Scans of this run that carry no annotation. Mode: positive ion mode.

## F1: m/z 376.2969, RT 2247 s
strong (>30%): 95.0852 97.1008 109.1009 110.1041 111.1169 123.1164 138.0922 180.9690 259.2268 286.7179 302.1866 319.1092 320.1126 358.3474 365.3521 374.2723
medium (5-30%): 96.0802 114.8714

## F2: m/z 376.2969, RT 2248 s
strong (>30%): 357.4140 358.3566 359.2562
medium (5-30%): 109.0538 123.1645 157.1168 193.1375 194.1729 250.2553 263.2476 264.2995 290.2863 293.2865 299.2081 302.2737 313.3792 316.2672 317.3709 319.3686 320.2625 331.3873 334.1315 341.2045 342.1039 348.4156
weak (<5%): 140.9787 149.1698 238.1176 255.2688 266.2652 297.3123 300.2987 301.1400 339.4046 344.3087 373.3881

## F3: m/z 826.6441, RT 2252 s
strong (>30%): 184.0729
medium (5-30%): 207.9977 222.0128 641.5117
weak (<5%): 90.0208 95.1143 106.8990 107.1252 151.0228 214.2441 217.2718 225.9628 239.1363 244.9124 296.7729 341.3021 392.8647 395.9462 434.9103 591.3339 714.6315 727.7717

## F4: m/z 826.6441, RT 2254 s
strong (>30%): 433.3130 489.3513 641.5503 808.6869
medium (5-30%): 184.0475 377.2413 488.7176 519.4720 739.7356 767.6971 809.6505
weak (<5%): 222.0057 271.2398 385.4319 423.2649 514.3295 518.5708 524.1287 567.6895 568.6102 596.1541 603.4812 624.7361 627.4354 642.5778 672.7202 679.3265 685.5175 710.4658 714.6603 728.7362 741.5237 742.4458 757.5376 790.7125 794.7656

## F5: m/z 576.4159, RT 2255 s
strong (>30%): 533.4900 557.6032 558.6055 559.5063
medium (5-30%): 239.1978 293.2092 361.6658 370.4133 464.3835 475.5336 476.4348 488.5410 489.5261 500.3827 501.5753 502.6019 515.4441 516.5008 517.6576 518.4182 519.3046 520.1968 523.4279 541.4338 544.4106 546.2787
weak (<5%): 311.3853 313.0315 373.3903 447.4442 463.3008 499.4730 503.3203 531.5388 539.4976 540.4502

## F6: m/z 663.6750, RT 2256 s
strong (>30%): 607.4518 645.5664
medium (5-30%): 326.3286 551.4354 603.6335 605.6731 608.4510 646.3663
weak (<5%): 184.1212 283.2142 327.0518 338.3837 495.6016 497.7456 505.5210 519.5453 527.2377 531.5217 532.5413 533.4498 543.5197 561.3711 565.4869 575.4921 576.5645 578.6690 589.5786 591.5555 601.6744 602.7856 604.6705 628.7358 631.6162 647.3715 652.3441

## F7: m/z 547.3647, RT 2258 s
strong (>30%): 529.5217 530.4440
medium (5-30%): 209.2037 237.1904 265.2240 335.0780 339.2909 459.4825 473.4753 489.4510 490.4506 491.4420 503.6105 511.4620 528.6358
weak (<5%): 151.1187 165.1367 210.1883 219.2318 253.2211 305.2658 309.3146 311.2477 393.4261 403.2500 412.4919 435.4065 458.3620 474.5008 475.5098 485.4894 488.5168 501.5083 512.5402 515.4704 538.2941

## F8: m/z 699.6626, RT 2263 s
strong (>30%): 184.0598 601.6810 602.6668 639.6839 681.6163 682.6357
medium (5-30%): 221.0728 255.1691 295.2124 296.0482 363.2617 369.2863 371.2037 372.1933 375.4521 376.2183 388.4081 425.1398 429.2748 519.6735 530.4509 549.4169 551.4955 579.6923 580.6154 612.4241 625.4697 637.3065 640.6373 641.5989 642.4417 646.4295 656.5201 667.4709 683.7731 688.0283

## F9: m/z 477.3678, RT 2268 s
strong (>30%): 459.4079 460.3230
medium (5-30%): 140.0621 268.3091 401.3827 419.4374 421.3374 431.3606 441.4982 445.4419
weak (<5%): 123.0809 125.1275 137.1346 151.0784 155.1299 165.0661 193.1526 209.1947 265.2614 349.4002 364.1918 365.4515 375.3830 377.3542 389.3260 392.3001 403.2646 405.4832 413.5074 415.4880 417.4784 418.3789 435.3227 442.5126

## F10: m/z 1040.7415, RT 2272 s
strong (>30%): 227.2174 255.2641
medium (5-30%): 1023.8352
weak (<5%): 359.3291 387.3747 1022.8018

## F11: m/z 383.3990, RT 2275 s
strong (>30%): 285.3285 351.3968 365.3190
medium (5-30%): 211.1507 253.1114 257.2993 269.2727 281.2313 284.3199 295.1534 309.3237 310.3582 323.2494 325.1762 327.2082 338.3680 347.3057 355.3207 366.4047 383.4022
weak (<5%): 99.0947 193.2025 207.1648 229.2190 263.1885 271.2391 299.3595 320.3771 321.2366 339.3480 341.3400 350.4247 352.2567 353.3903 355.9893 364.3079

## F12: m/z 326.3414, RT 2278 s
strong (>30%): 308.2427 309.2534
medium (5-30%): 74.0656 183.1414 266.3093 268.1977 280.2114 282.3532 290.3095
weak (<5%): 84.0811 99.1170 112.0712 117.1051 125.1460 127.0939 137.1409 139.1154 142.0359 153.0646 168.1258 192.0737 222.2712 225.2053 230.0822 237.9947 240.1637 247.2428 249.2450 250.1825 251.0865 265.1972 276.2765 283.0592 291.2675 302.3199 317.8315

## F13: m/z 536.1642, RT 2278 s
strong (>30%): 149.0446 281.0504 299.0610 344.9756
medium (5-30%): 167.0550 221.0839 223.0630 225.0425 239.0943 326.9649 341.0167 359.0276 415.0355
weak (<5%): 147.0654 355.0691

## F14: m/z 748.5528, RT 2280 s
strong (>30%): 227.1473 731.5944
medium (5-30%): 227.8656 255.1991 730.6626
weak (<5%): 184.0161 199.1462 494.3797

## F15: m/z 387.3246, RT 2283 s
strong (>30%): 201.1146
medium (5-30%): 173.0675 219.0973 369.3372 370.3372
weak (<5%): 145.0585 331.2277 352.4155

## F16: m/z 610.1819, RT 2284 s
strong (>30%): 285.0091 355.0694
medium (5-30%): 149.0446 167.0549 221.0840 239.0945 281.0507 299.0611 344.9758 400.9840 415.0356 418.9943
weak (<5%): 225.0425 266.9984 373.0803 489.0543

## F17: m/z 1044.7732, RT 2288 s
strong (>30%): 227.1472 255.1768
medium (5-30%): 256.1302 299.2493 359.3434 387.3351 1027.7792
weak (<5%): 283.2648

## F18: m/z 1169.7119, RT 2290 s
strong (>30%): 807.6735 854.5800 897.2236 1082.6741 1139.9806 1152.9825
medium (5-30%): 464.3580 550.8868 596.4248 599.4707 691.0636 732.7655 755.7620 759.6382 764.9800 782.4279 801.2638 815.3657 819.7943 821.9719 839.0967 878.6710 889.5903 911.9327 913.6737 981.7374 1007.9471 1047.8507 1106.6149 1151.1925
weak (<5%): 721.7175

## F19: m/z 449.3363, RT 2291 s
strong (>30%): 431.4489
medium (5-30%): 123.0520 389.4463 391.4496 392.4622 393.2813 413.4081 419.4845 432.3326 433.1830
weak (<5%): 109.1190 137.1320 138.9906 151.1451 165.0917 193.2027 221.2005 253.2885 263.2819 265.2785 309.3347 319.2919 321.2224 323.0938 337.2939 361.4043 365.2891 373.4535 375.4116 403.3762 417.4672

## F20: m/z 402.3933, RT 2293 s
strong (>30%): 115.0960 384.4705 385.4124
medium (5-30%): 97.0429 113.1481 127.1257 133.1397 169.1177 191.1392 367.3508
weak (<5%): 95.1115 111.0480 137.1507 139.1620 143.1174 153.1651 192.1913 295.3016 311.3202 325.3393 328.2446 342.3666 344.3257 347.2935 357.2205 366.4302

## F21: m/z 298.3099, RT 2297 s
strong (>30%): 280.2422 298.3071
medium (5-30%): 137.0770 226.1786 228.2502 238.1886 242.1714 252.7697 262.3231 270.3026 281.1765
weak (<5%): 71.1021 83.0415 88.0325 125.0072 127.1023 138.1377 157.0301 170.1789 171.2174 180.0731 186.2129 188.0490 220.1194 239.2039

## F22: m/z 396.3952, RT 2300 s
strong (>30%): 323.3842 336.3878 354.4341 378.4005
medium (5-30%): 324.3406 337.3871 340.2794 379.3214
weak (<5%): 123.1605 283.1978 284.3452 310.3862 312.3373 321.2491 339.3236 355.3600 364.4095

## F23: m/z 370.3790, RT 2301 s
strong (>30%): 342.3791 352.3727
medium (5-30%): 310.3211 314.3398 324.3605 325.3925 328.1773 334.6559 340.3821 353.3133
weak (<5%): 97.0560 268.3000 281.1208 282.2168 300.3390 307.2638 311.1514 338.3123 339.3261 341.3702

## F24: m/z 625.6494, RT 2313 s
strong (>30%): 312.3530 313.3441 314.3440
medium (5-30%): 607.5156
weak (<5%): 341.3187 569.4467

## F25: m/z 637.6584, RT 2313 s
strong (>30%): 525.1798 581.2411
medium (5-30%): 184.0732 337.0234 393.0854
weak (<5%): 163.0751 469.1165 513.4506

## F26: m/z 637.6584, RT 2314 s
strong (>30%): 326.3581 581.3152
medium (5-30%): 312.3429 582.3826
weak (<5%): 525.2354 577.4161 619.5598

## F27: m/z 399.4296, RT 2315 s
strong (>30%): 255.2087 299.1853 381.4182
medium (5-30%): 129.0141 199.1495 231.2045 273.2787 300.0483 353.3808 382.4068
weak (<5%): 110.9813 189.1063 241.2918 267.1967 269.3091 287.3376 311.3076 324.6935 325.3919 339.3622 340.3603 341.3985 343.3759 355.2940 363.3474 368.4333 380.4303

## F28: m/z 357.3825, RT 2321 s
strong (>30%): 312.3725 339.3802
medium (5-30%): 115.0224 245.2627 340.2761
weak (<5%): 133.0732 189.2287 225.2641 227.1845 231.1866 269.1446 283.2167 297.3517 299.2616 311.2580 313.1569 329.3571

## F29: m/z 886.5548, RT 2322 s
strong (>30%): 509.3625 626.6890 701.7605 703.6030 760.5518 799.6772 827.7152 828.7875 850.8546 868.8527 869.8143
medium (5-30%): 227.2887 255.2437 342.3798 485.2267 525.1804 660.4358 688.7772 708.7759 718.4835 720.6442 745.7076 758.6245 785.6281 800.6082 801.4911 808.4030 810.0089 812.7094 824.3145 825.3999 827.0679 842.6086 851.9026 854.6653 878.3096

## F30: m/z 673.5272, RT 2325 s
strong (>30%): 184.0252
medium (5-30%): 617.3906 655.5756
weak (<5%): 184.8090 560.5428 561.3996 575.6003 613.6647 614.6486 656.5848

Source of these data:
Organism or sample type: Homo sapiens
Instrument: LTQ Orbitrap Velos
Sample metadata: treatment: mock infection (control); material: primary lung fibroblasts; method: lipidomics LC-MS/MS, HSST3 column, positive mode; time: 48 h
Project: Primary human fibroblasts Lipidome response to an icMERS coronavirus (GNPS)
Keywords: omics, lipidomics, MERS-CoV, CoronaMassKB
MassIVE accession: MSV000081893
